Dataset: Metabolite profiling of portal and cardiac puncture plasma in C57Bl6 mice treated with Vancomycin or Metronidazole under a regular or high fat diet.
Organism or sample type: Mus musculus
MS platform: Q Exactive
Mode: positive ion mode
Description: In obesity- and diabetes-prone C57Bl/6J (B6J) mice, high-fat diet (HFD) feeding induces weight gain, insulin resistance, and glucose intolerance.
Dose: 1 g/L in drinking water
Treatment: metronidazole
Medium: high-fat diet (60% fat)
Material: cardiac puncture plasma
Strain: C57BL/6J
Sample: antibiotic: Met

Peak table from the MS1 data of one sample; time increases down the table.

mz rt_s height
355.261 102 3.5e5
416.241 102 1.8e5
517.334 102 2.0e6
418.276 102 4.0e5
119.080 102 3.2e5
606.344 102 3.1e5
453.243 102 2.8e5
478.202 102 2.5e5
335.234 102 1.8e5
353.245 103 2.2e6
499.323 103 1.2e6
413.250 103 1.1e6
646.535 103 8.7e5
394.223 103 6.2e5
362.251 103 4.1e5
522.235 103 3.9e5
413.214 103 3.3e5
132.530 103 2.2e5
678.399 103 1.8e5
488.319 103 1.5e6
399.235 103 1.4e6
474.303 103 1.4e6
317.193 103 1.3e6
334.220 103 1.1e6
458.271 103 9.1e5
539.316 103 7.2e5
671.266 103 7.2e5
439.227 103 7.0e5
320.204 103 3.6e5
348.235 103 3.3e5
546.361 103 3.1e5
219.194 103 2.4e5
502.262 103 2.3e5
325.250 103 2.2e5
345.261 103 1.7e5
606.417 103 1.2e6
431.297 103 1.2e6
465.243 103 9.1e5
448.324 103 8.5e5
415.185 103 6.0e5
345.224 103 4.7e5
331.209 103 4.1e5
119.081 103 4.1e5
620.431 103 2.5e5
376.194 103 2.0e5
416.183 103 1.9e5
385.219 103 8.9e5
449.146 103 5.1e5
274.199 103 4.6e5
404.261 103 2.7e5
541.275 103 2.5e5
129.054 103 2.4e5
279.121 103 2.3e5
511.285 104 1.3e6
398.201 104 4.3e5
425.211 104 4.1e5
451.228 104 3.4e5
571.379 104 2.0e5
235.168 104 1.8e5
243.194 104 1.8e5
453.281 104 1.7e5
417.281 104 1.1e6
285.288 104 9.1e5
306.189 104 7.9e5
415.179 104 7.5e5
313.235 104 5.7e5
399.271 104 4.4e5
203.090 104 4.4e5
630.612 104 3.6e5
273.215 104 3.5e5
505.324 104 3.2e5
563.209 104 2.8e5
449.327 104 2.2e5
687.295 104 2.1e5
497.269 104 1.8e6
277.126 104 1.5e6
415.231 104 1.1e6
648.623 104 1.1e6
317.230 104 1.1e6
299.219 104 8.4e5
650.639 104 6.1e5
207.137 104 5.2e5
331.245 104 5.2e5
388.157 104 4.7e5
294.152 104 3.2e5
157.049 104 3.2e5
302.194 104 2.6e5
197.153 104 2.1e5
487.287 104 2.0e5
233.152 104 2.0e5
441.245 104 2.0e5
656.275 104 2.0e5
415.263 104 1.9e5
237.183 104 1.8e5
256.189 104 2.1e6
103.800 104 5.8e5
430.239 104 5.0e5
636.623 104 4.0e5
211.108 104 3.8e5
620.592 104 3.8e5
411.234 104 3.4e5
369.179 104 3.1e5
269.209 104 2.7e5
315.131 104 2.7e5
288.215 104 2.6e5
646.607 104 2.5e5
267.170 105 2.4e6
360.235 105 1.8e6
622.608 105 1.0e6
420.293 105 9.7e5
403.266 105 7.7e5
385.255 105 7.6e5
238.179 105 3.9e5
385.292 105 3.3e5
657.250 105 3.3e5
411.196 105 2.9e5
397.218 105 2.9e5
289.162 105 2.4e5
592.401 105 1.9e5
392.225 105 1.3e6
375.199 105 7.7e5
371.204 105 4.5e5
265.178 105 2.3e5
372.244 105 2.3e5
203.106 105 1.8e5
461.271 105 2.3e6
371.276 105 1.4e6
604.598 105 3.2e5
605.601 105 2.5e5
374.251 105 2.2e5
353.229 105 1.8e5
389.286 106 1.5e6
178.085 106 1.2e6
406.277 106 1.1e6
156.137 106 9.9e5
346.220 106 8.6e5
218.137 106 8.1e5
357.224 106 7.3e5
256.116 106 7.1e5
239.090 106 7.0e5
260.184 106 6.5e5
258.169 106 5.7e5
253.178 106 4.2e5
302.230 106 4.1e5
287.219 106 3.4e5
129.090 106 3.3e5
309.204 106 3.2e5
268.173 106 2.9e5
307.188 106 2.6e5
390.245 106 2.4e5
339.213 106 2.2e5
621.595 106 1.9e5
337.235 106 1.9e5
284.183 106 1.8e5
496.241 106 1.8e5
291.204 106 1.7e5
447.256 106 2.1e6
432.189 106 1.8e6
483.253 106 1.2e6
371.240 106 1.1e6
332.204 106 8.5e5
364.230 106 7.8e5
329.193 106 7.6e5
389.250 106 7.5e5
392.261 106 6.7e5
578.385 106 6.1e5
361.183 106 5.9e5
193.121 106 4.4e5
347.204 106 4.0e5
174.148 106 4.0e5
425.249 106 4.0e5
242.173 106 3.8e5
265.102 106 3.5e5
393.228 106 3.4e5
279.111 106 3.3e5
195.137 106 3.2e5
311.219 106 3.0e5
594.577 106 2.2e5
386.206 106 2.0e5
325.234 106 2.0e5
608.593 106 1.8e5
242.145 106 1.7e5
241.178 106 2.5e6
273.204 106 9.6e5
631.235 106 7.3e5
329.147 106 5.6e5
185.116 106 4.9e5
139.111 106 4.2e5
325.197 106 4.2e5
203.127 106 4.0e5
306.225 106 3.3e5
272.184 106 3.1e5
391.212 106 2.3e5
210.111 106 2.3e5
124.111 106 2.2e5
263.162 106 2.1e5
217.142 106 2.1e5
183.100 106 2.0e5
138.054 106 2.0e5
597.266 106 1.7e5
357.261 106 1.8e6
469.237 106 1.4e6
350.214 106 8.6e5
378.209 106 7.7e5
375.235 106 6.8e5
133.064 106 6.0e5
210.148 106 4.1e5
390.290 106 3.9e5
255.194 106 3.6e5
249.147 106 3.5e5
407.280 106 2.8e5
152.106 106 2.8e5
454.170 106 2.5e5
344.212 106 2.4e5
415.231 107 2.3e6
375.271 107 1.8e6
327.214 107 8.9e5
228.158 107 7.7e5
318.188 107 6.3e5
246.168 107 5.5e5
311.182 107 5.2e5
437.211 107 4.3e5
666.634 107 4.2e5
508.204 107 4.0e5
251.162 107 3.5e5
640.618 107 3.5e5
115.075 107 3.2e5
268.152 107 3.2e5
333.188 107 3.1e5
364.194 107 2.8e5
423.196 107 2.8e5
655.270 107 2.2e5
347.167 107 2.1e5
83.084 107 1.9e5
276.215 107 1.3e6
390.209 107 1.3e6
641.255 107 9.1e5
341.229 107 5.7e5
378.246 107 5.3e5
242.181 107 4.0e5
625.260 107 2.8e5
195.101 107 2.3e5
456.225 107 2.3e5
640.055 107 1.8e5
387.199 107 1.1e6
419.224 107 7.3e5
109.101 107 5.6e5
295.188 107 5.3e5
97.101 107 5.2e5
476.283 107 4.7e5
520.505 107 3.9e5
409.180 107 3.4e5
143.106 107 3.4e5
181.121 107 3.3e5
508.308 107 3.1e5
330.224 107 2.0e5
330.197 107 2.0e5
316.209 107 1.9e5
399.247 107 2.4e6
269.126 107 1.3e6
538.516 107 7.8e5
132.044 107 6.4e5
221.116 107 5.6e5
376.194 107 5.5e5
301.162 107 5.0e5
376.275 107 4.1e5
473.271 107 3.9e5
83.085 107 3.2e5
540.531 107 3.0e5
272.147 107 2.1e5
219.136 107 2.0e5
160.015 107 2.0e5
401.214 108 2.3e6
239.162 108 1.8e6
297.131 108 1.3e6
406.313 108 1.1e6
455.222 108 9.8e5
254.137 108 8.0e5
237.110 108 7.5e5
304.173 108 6.0e5
405.209 108 4.2e5
336.199 108 4.1e5
146.059 108 4.0e5
313.139 108 3.7e5
279.193 108 3.1e5
293.172 108 3.0e5
219.100 108 2.2e5
441.206 108 6.7e5
216.130 108 3.2e5
212.148 108 2.1e5
492.209 108 1.9e5
281.172 108 7.3e5
107.085 108 5.8e5
111.020 108 4.9e5
359.240 108 4.2e5
711.364 108 3.3e5
83.616 108 2.6e5
437.190 108 2.7e6
227.163 108 9.4e5
283.150 108 7.2e5
131.533 108 6.9e5
369.222 108 6.6e5
320.240 108 4.6e5
322.183 108 3.5e5
163.074 108 3.3e5
357.142 108 2.4e5
370.104 108 2.4e5
108.057 108 2.0e5
223.131 109 2.3e6
422.235 109 1.5e6
278.194 109 8.3e5
225.147 109 7.7e5
270.168 109 5.8e5
262.199 109 3.3e5
147.064 109 3.3e5
202.114 109 2.8e5
258.131 109 2.4e5
246.176 109 2.3e5
442.209 109 2.1e5
270.176 109 1.8e5
295.115 109 1.3e6
299.183 109 1.2e6
285.092 109 8.8e5
453.164 109 7.5e5
427.190 109 4.1e5
375.152 109 3.6e5
389.168 109 2.6e5
397.198 109 1.5e6
282.139 109 1.4e6
157.085 109 8.7e5
175.095 109 3.2e5
237.183 109 3.0e5
218.116 109 2.3e5
392.298 109 2.3e5
381.214 109 2.3e5
217.103 109 2.2e5
245.173 110 1.4e6
208.168 110 5.2e5
251.126 110 4.4e5
90.014 110 3.6e5
348.181 110 3.6e5
209.176 110 3.0e5
254.210 110 2.4e5
160.015 110 2.2e5
73.544 110 2.0e5
91.705 110 2.0e5
198.184 110 8.5e5
339.343 110 8.4e5
296.119 110 2.9e5
240.122 110 2.3e5
132.530 110 2.3e5
173.132 110 2.3e5
564.370 110 1.9e5
378.282 110 2.7e6
244.189 110 2.5e6
269.135 110 2.1e6
286.163 110 1.4e6
611.245 110 1.1e6
373.183 110 1.1e6
408.220 110 8.0e5
209.152 110 6.8e5
191.142 110 3.7e5
232.026 110 2.7e5
272.220 110 2.3e5
448.229 110 1.8e5
264.179 110 2.1e6
123.080 110 1.8e6
288.179 110 9.5e5
272.155 110 6.4e5
392.171 110 6.0e5
462.275 110 5.1e5
371.180 110 4.2e5
556.526 110 3.7e5
211.168 110 3.3e5
273.148 110 3.1e5
285.121 110 2.3e5
313.198 111 1.7e6
267.157 111 1.0e6
78.802 111 6.3e5
295.149 111 1.8e6
231.158 111 1.6e6
351.254 111 1.0e6
404.216 111 8.2e5
529.334 111 6.2e5
379.285 111 6.1e5
331.209 111 6.0e5
248.184 111 6.0e5
665.240 111 5.1e5
359.167 111 4.7e5
394.223 111 4.2e5
270.138 111 3.3e5
409.223 111 2.2e5
318.225 111 2.5e6
478.194 111 2.3e6
197.116 111 7.9e5
179.106 111 4.1e5
429.281 111 3.4e5
480.210 111 2.6e5
361.328 111 2.6e5
645.287 111 2.5e5
